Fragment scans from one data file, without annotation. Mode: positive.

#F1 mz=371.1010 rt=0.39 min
**strong (>20%)** 73.0474,268.9776
**weak (<20%)** 114.0731

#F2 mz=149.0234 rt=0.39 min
**strong (>20%)** 83.4816

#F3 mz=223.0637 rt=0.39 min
**strong (>20%)** 191.0011,209.0118,223.0635

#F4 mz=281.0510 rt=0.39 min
**strong (>20%)** 73.0474,266.9992
**weak (<20%)** 216.5514,265.0191

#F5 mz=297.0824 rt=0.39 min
**strong (>20%)** 225.0436,266.9989
**weak (<20%)** 207.0331

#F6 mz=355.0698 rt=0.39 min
**strong (>20%)** 73.0474
**weak (<20%)** 218.1508,268.9787

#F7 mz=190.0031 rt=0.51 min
**strong (>20%)** 90.9479,133.1010,161.1316

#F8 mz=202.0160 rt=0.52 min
**strong (>20%)** 55.9350,141.3266

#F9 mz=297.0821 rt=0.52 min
**strong (>20%)** 73.0474
**weak (<20%)** 198.8549,223.0271,230.8906,248.9885,265.0201,272.8549

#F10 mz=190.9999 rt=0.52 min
**strong (>20%)** 72.9376,90.9480,132.9948,163.0051

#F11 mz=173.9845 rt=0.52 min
**strong (>20%)** 62.1786,72.9375,84.9600

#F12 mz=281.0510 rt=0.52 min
**strong (>20%)** 266.9991

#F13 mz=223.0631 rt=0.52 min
**strong (>20%)** 57.0705,171.0286,194.9948,219.7121

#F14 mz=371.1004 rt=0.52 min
**strong (>20%)** 61.0109,283.0305,317.0354
**weak (<20%)** 265.0186

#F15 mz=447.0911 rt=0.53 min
**strong (>20%)** 119.0496,218.2656

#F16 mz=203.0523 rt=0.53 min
**strong (>20%)** 79.3510,105.0696,119.0854,192.7520

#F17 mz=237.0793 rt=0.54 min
**strong (>20%)** 91.0580,225.0793
**weak (<20%)** 59.0317,207.0685

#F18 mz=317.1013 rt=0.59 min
**strong (>20%)** 145.0283
**weak (<20%)** 93.0339,111.0442,137.0593,163.0392

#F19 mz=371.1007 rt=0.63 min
**strong (>20%)** 61.0111,250.9690,283.0295
**weak (<20%)** 79.0213

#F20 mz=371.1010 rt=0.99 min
**strong (>20%)** 149.0453,266.9686,283.0306,339.0401
**weak (<20%)** 108.0200

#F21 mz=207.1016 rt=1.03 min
**strong (>20%)** 139.0390,197.0659
**weak (<20%)** 81.0703,95.0858,119.0861,202.0717

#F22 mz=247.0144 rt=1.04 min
**strong (>20%)** 189.0096
**weak (<20%)** 98.9776,126.9725,158.9254,207.0030,217.0042,232.9987

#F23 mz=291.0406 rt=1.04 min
**strong (>20%)** 190.9890

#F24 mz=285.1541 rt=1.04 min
**strong (>20%)** 69.0703,190.9887,268.9780
**weak (<20%)** 57.0704,84.9602,116.9656,228.9350,246.9457

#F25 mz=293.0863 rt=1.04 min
**strong (>20%)** 145.0346,185.0289,265.0906

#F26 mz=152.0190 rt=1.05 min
**strong (>20%)** 81.0704,86.9930,107.9601,117.0398,134.0598

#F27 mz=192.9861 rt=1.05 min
**strong (>20%)** 70.9808,83.0861,137.0962,147.0327,165.0404,192.9857
**weak (<20%)** 102.9708,105.0701

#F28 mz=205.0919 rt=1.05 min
**strong (>20%)** 68.9826,81.0705,86.9931,102.9730,107.0010,120.9836,138.9940,187.0818,192.9860,205.0919
**weak (<20%)** 123.1166,163.0448,177.0423

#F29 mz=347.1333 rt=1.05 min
**strong (>20%)** 165.0399,235.0085
**weak (<20%)** 112.4030

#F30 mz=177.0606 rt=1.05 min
**strong (>20%)** 68.9827,86.9932,131.0189,149.0295,159.0503
**weak (<20%)** 107.0857,121.1013,145.0287,172.0455

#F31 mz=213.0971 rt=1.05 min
**strong (>20%)** 68.9826,84.9600,105.0035,129.0393,145.0345,165.9519,173.0296,201.0975,207.9631,213.0971
**weak (<20%)** 58.9986,81.0704,98.9756,189.0252

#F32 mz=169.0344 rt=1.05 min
**strong (>20%)** 65.0392,71.0500,81.0339,85.0287,93.0339,109.0286,125.0596,126.0312

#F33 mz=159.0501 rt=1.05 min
**strong (>20%)** 68.9827,129.0398,131.0554,149.0295,159.0503
**weak (<20%)** 84.9601,113.0453,115.0246,141.0399

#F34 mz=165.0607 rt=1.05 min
**strong (>20%)** 79.0547,81.0702,105.0035,109.0649,137.0116

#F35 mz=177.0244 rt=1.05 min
**strong (>20%)** 86.9933,149.0126,177.0245
**weak (<20%)** 99.0296,107.0861,117.0409,129.0399,145.0341,163.0451

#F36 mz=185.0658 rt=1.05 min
**strong (>20%)** 117.0400,149.0295,163.0453,177.0972
**weak (<20%)** 84.9600,99.0294,130.9821

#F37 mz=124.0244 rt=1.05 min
**strong (>20%)** 53.7623,65.0656

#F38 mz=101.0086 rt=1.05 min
**strong (>20%)** 82.0142,101.0089
**weak (<20%)** 59.9410

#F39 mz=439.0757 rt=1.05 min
**strong (>20%)** 209.0153,397.0307,411.0825
**weak (<20%)** 151.0270

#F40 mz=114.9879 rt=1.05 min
**strong (>20%)** 68.9828

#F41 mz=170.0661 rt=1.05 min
**strong (>20%)** 84.9602,105.0037,160.0457
**weak (<20%)** 93.0579,114.0400,115.0247,132.0511,156.0507,165.0506

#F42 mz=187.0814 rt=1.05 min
**strong (>20%)** 68.9826,85.0140,121.0344,149.0293,187.0822
**weak (<20%)** 176.9333

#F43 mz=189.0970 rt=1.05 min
**strong (>20%)** 57.0706,86.9933,101.0088,147.0140,151.0266,179.0562
**weak (<20%)** 81.0706,117.0401,123.0138,171.0141

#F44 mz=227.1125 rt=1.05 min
**strong (>20%)** 56.9652,75.0263,81.0702,129.0392,157.0708,175.0812,185.0292,221.9826

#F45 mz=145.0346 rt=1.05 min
**strong (>20%)** 63.3500,65.4303,121.2936,136.4832,137.0085,142.6646

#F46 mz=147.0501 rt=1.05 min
**strong (>20%)** 53.2740,73.2871,76.0461

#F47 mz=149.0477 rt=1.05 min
**strong (>20%)** 77.2518

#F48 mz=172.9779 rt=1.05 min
**strong (>20%)** 84.9603,101.0087,128.9983,145.0712,159.0505,163.0812
**weak (<20%)** 55.9460,116.9883,133.0347,155.0190

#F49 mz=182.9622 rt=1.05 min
**strong (>20%)** 95.0496,98.9781,123.0809,144.9834,162.9938
**weak (<20%)** 57.0705,69.0706,81.0705,113.0964,173.0300

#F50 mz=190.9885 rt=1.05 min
**strong (>20%)** 67.0549,73.0652,105.0034,116.9883,121.1015,149.0296,177.0252

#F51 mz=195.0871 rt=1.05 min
**strong (>20%)** 69.0705,195.0878
**weak (<20%)** 99.0294,125.0953,178.0868

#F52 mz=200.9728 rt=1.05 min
**strong (>20%)** 73.0655,134.9989,162.9938
**weak (<20%)** 68.9827,108.9623,131.0856

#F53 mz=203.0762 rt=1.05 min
**strong (>20%)** 84.9602,118.9860,146.9806,155.0068
**weak (<20%)** 57.0706,81.0702,95.0860,105.0036,121.1015,162.9935,179.0066,188.0077,190.9886

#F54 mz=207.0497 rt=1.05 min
**strong (>20%)** 84.9602,161.0443,197.0659,207.0499
**weak (<20%)** 67.0547,81.0702

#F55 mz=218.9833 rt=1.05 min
**strong (>20%)** 190.9888,218.9836
**weak (<20%)** 116.9886,154.9676

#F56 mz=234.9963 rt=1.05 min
**strong (>20%)** 84.0450,98.9759,101.0088,136.9313,154.9421

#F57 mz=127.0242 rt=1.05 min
**strong (>20%)** 69.0340,81.0338,87.0774,97.0289

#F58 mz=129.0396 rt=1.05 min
**strong (>20%)** 68.9826,84.0809

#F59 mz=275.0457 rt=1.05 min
**strong (>20%)** 218.9834,247.0336
**weak (<20%)** 156.9656,162.9940,176.9359,243.0787

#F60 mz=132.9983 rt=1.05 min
**strong (>20%)** 50.4500,86.7213,114.2421

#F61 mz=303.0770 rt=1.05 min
**strong (>20%)** 65.3113,184.1032,190.9883

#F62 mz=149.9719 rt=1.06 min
**strong (>20%)** 105.9634,117.9460
**weak (<20%)** 86.9930,131.9614

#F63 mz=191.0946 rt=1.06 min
**strong (>20%)** 55.9458,68.9827,84.9600,101.0087,107.0015,144.9827,149.0294,177.0243

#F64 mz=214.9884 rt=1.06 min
**strong (>20%)** 158.9278,190.9886
**weak (<20%)** 134.9990,200.9730

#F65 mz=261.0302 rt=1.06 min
**strong (>20%)** 218.9837
**weak (<20%)** 116.9887,144.9834

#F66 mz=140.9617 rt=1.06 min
**strong (>20%)** 60.7808

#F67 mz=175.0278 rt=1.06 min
**strong (>20%)** 70.9810,102.9706,147.0331,165.0436
**weak (<20%)** 164.9912

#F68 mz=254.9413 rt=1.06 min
**strong (>20%)** 157.9255,175.9356
**weak (<20%)** 57.0707,83.0857

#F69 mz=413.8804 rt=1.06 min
**strong (>20%)** 65.1345,223.8382,258.9625,385.8861

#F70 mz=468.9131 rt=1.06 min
**strong (>20%)** 94.6972,212.9574,230.9679

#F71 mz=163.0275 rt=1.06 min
**strong (>20%)** 105.0451,119.0859,133.0284,149.0450
**weak (<20%)** 72.9377,77.0390,89.0390,91.0548

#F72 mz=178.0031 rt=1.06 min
**strong (>20%)** 69.9835,84.9602,117.9458,121.1012,149.0292,160.0520,164.0459
**weak (<20%)** 93.0703

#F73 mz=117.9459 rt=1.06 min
**strong (>20%)** 50.8115,55.9460,67.0499,94.4488,95.2817,95.2891

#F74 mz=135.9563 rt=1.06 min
**strong (>20%)** 52.5221,56.7135,74.7552,83.8392

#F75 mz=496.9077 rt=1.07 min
**strong (>20%)** 212.9574,230.9676
**weak (<20%)** 180.5399

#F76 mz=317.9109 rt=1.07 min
**strong (>20%)** 141.1776,216.4801,243.9110,280.9289

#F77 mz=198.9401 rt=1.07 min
**strong (>20%)** 84.9603

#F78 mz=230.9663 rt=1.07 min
**strong (>20%)** 208.1908

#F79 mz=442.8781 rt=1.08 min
**strong (>20%)** 84.9603,250.9383
**weak (<20%)** 52.4900,218.8589

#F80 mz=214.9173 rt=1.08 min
**strong (>20%)** 134.9987,190.9886
**weak (<20%)** 153.0094,189.0093

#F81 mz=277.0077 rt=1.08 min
**strong (>20%)** 179.1075,216.0620,235.1693

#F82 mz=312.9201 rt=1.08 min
**strong (>20%)** 216.9508
**weak (<20%)** 132.9659,206.9668

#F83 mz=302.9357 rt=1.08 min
**strong (>20%)** 61.1409,147.8404,206.9661,218.9830

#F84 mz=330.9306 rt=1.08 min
**strong (>20%)** 158.9272,167.0345,216.2267,302.8589

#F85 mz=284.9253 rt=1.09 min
**strong (>20%)** 64.7340,219.5773,256.9305

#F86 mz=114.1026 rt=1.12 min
**strong (>20%)** 62.5552,72.0812

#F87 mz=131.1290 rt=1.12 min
**strong (>20%)** 52.1637,55.8000,60.7520,67.1859,76.1296,101.1920,104.0971,114.6564,122.7690

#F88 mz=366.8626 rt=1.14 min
**strong (>20%)** 82.9593,109.6840

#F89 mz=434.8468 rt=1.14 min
**strong (>20%)** 122.9247

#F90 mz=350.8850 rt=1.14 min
**strong (>20%)** 110.7886,158.7998,215.7506

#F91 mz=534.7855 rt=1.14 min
**strong (>20%)** 252.8825
**weak (<20%)** 84.2922,189.2810,217.3406
